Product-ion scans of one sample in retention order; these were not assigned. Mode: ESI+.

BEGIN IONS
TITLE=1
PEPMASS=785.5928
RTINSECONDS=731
783.6251 4
696.5288 4
695.5238 5
603.5283 10
601.5121 9
600.5057 5
599.5048 14
597.4835 5
575.5107 4
550.5077 3
549.4923 4
351.2693 4
207.9989 27
184.0741 100
END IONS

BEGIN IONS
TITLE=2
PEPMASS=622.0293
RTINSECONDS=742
622.0280 100
605.1848 10
548.7805 11
540.0023 15
464.4541 12
450.7198 11
440.3562 12
428.2675 15
405.9381 11
399.8617 10
393.9539 10
391.7327 11
370.7646 12
283.0842 15
END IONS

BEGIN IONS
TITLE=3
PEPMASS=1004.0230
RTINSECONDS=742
1000.4296 13
944.9910 11
943.9924 100
877.4511 10
855.1903 12
854.0169 13
830.9430 17
747.7766 13
562.7181 10
490.8108 10
468.7651 10
346.8887 12
336.9362 12
290.9185 12
END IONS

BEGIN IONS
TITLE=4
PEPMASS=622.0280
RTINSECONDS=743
622.0281 100
600.6154 26
533.1889 17
530.7910 16
485.6743 28
455.9902 19
436.1825 23
418.7432 16
415.2994 18
407.7666 21
395.8843 22
395.7158 23
351.8582 19
250.9439 18
END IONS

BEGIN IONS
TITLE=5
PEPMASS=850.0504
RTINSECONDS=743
824.4700 11
810.0091 20
809.0067 16
807.9963 100
769.3240 8
711.8417 9
675.9758 9
675.6230 9
660.6182 8
651.6911 9
632.6854 13
623.6677 9
297.7939 10
244.9109 9
END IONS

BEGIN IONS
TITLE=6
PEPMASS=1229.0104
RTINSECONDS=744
1229.0085 100
1097.0109 9
1053.9053 8
882.9402 10
810.4653 12
788.5040 10
490.1175 12
474.8500 7
452.7879 9
355.8929 14
290.9294 12
289.8703 10
273.9163 9
210.9789 9
END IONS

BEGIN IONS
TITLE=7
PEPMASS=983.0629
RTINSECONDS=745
922.0076 100
906.0998 9
860.4485 14
856.5516 10
811.0266 9
778.6890 12
772.4925 10
705.3711 12
622.0753 10
550.8755 16
489.1174 12
296.8581 9
258.9979 10
201.9756 11
END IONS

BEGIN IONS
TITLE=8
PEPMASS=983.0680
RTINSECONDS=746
923.0239 12
922.0117 100
916.9172 8
841.5683 9
808.1256 9
793.4244 12
766.5341 12
764.3976 9
743.6094 12
700.9455 8
681.7798 12
671.6198 9
239.0855 11
233.0670 9
END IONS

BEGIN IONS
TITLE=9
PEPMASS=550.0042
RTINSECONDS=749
533.0098 83
446.2091 81
424.8007 90
379.3424 80
367.4507 85
364.8514 73
313.9509 81
311.8214 93
280.0243 93
277.8224 74
276.9904 100
253.9664 75
249.9391 73
217.9684 74
END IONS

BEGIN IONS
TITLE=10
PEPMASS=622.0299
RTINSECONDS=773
622.0288 100
613.4536 8
600.7429 9
548.7911 8
540.9951 8
540.0057 14
524.8413 8
458.7554 8
455.9823 9
454.8385 8
415.9731 8
391.9809 9
353.9544 12
211.0503 13
END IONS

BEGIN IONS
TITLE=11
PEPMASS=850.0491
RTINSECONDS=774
809.0012 13
808.0062 100
731.0192 6
730.2820 6
724.8908 6
724.7377 6
678.8880 7
675.9763 10
670.7822 8
509.8856 11
501.0134 6
472.8786 7
336.0297 10
300.0672 6
END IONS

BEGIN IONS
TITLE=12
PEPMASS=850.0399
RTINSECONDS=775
810.0049 11
809.0010 20
808.1133 7
807.9988 100
669.7762 9
637.8695 8
611.4050 7
608.7281 8
592.7502 11
582.8040 7
580.7874 12
563.3395 12
293.1038 8
185.0407 7
END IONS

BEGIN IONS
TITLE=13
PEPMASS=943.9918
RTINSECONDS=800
943.9881 100
778.0263 6
719.7568 8
702.8980 7
681.1678 7
656.6745 5
654.9747 7
653.7185 8
592.9205 5
585.7583 6
491.9222 5
482.4786 8
424.4749 5
221.1129 7
END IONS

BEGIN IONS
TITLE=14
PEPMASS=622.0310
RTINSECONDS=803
622.0275 100
578.6492 7
530.8272 5
477.9859 10
475.9949 8
463.5285 9
458.9695 5
446.2927 11
442.8871 5
414.9402 6
413.9746 6
364.9194 6
339.8610 10
324.7813 6
END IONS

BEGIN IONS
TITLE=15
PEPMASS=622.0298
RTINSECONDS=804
622.0342 100
540.0242 16
486.9514 12
472.2408 8
455.9921 9
445.8828 8
399.0727 9
378.9308 12
368.9102 14
365.1765 10
364.3877 7
332.1791 7
326.9380 7
293.0123 9
END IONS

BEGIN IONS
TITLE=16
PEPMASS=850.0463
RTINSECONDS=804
810.0142 10
808.9940 34
808.1010 9
807.9968 100
697.0051 9
650.9155 8
639.0023 9
576.8804 8
518.7577 10
462.7796 7
407.0454 8
404.8541 10
356.0641 9
350.9954 7
END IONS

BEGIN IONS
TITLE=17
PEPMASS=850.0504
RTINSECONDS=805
809.0534 16
809.0067 27
808.2866 17
808.0024 100
753.7820 9
641.8888 10
638.8840 11
629.9943 12
626.5965 11
621.7659 9
491.7865 13
466.0182 12
447.7984 9
308.9195 11
END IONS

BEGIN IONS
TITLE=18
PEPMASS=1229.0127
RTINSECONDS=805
1229.0079 100
1175.8580 4
997.8300 14
993.4933 12
986.8970 4
984.9647 5
943.9925 7
932.8328 5
920.9522 8
912.1218 15
872.0172 4
716.7940 6
408.9598 14
336.2537 8
END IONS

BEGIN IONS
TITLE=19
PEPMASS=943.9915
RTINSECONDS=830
943.9867 100
901.9805 8
743.2003 15
702.9120 9
702.6898 7
683.0872 7
648.7209 7
634.4020 10
579.0269 7
520.7729 8
481.9756 11
424.7557 7
351.9959 12
289.1402 11
END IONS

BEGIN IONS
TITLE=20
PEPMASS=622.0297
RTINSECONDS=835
622.0296 100
620.2205 6
540.0098 18
488.8647 7
484.9907 7
477.9780 14
475.9900 11
455.9928 9
419.1239 7
389.0607 13
379.9748 9
345.0562 9
341.0216 8
309.0576 14
END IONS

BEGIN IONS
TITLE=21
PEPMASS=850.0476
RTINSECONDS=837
810.9934 6
809.0091 22
808.1380 8
808.0011 100
733.6585 8
643.7769 8
592.6593 7
530.6087 7
525.9427 6
509.8674 6
506.8087 7
503.8112 8
403.2091 8
327.9879 10
END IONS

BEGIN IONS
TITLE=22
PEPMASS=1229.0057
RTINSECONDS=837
1229.0017 100
1043.9973 13
999.6041 9
981.6469 12
945.4276 17
930.2493 14
908.6157 8
907.1541 8
893.5795 13
856.5275 10
758.7992 15
591.8931 10
364.2868 19
306.2438 10
END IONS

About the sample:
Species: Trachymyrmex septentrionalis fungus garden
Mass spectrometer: maXis
Study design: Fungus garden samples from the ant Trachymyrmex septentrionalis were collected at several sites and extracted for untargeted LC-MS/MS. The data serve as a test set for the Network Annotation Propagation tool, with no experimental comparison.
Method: C18 reversed phase, ESI, maXis Q-TOF
Material: fungus garden
Extract: dichloromethane/methanol
Project: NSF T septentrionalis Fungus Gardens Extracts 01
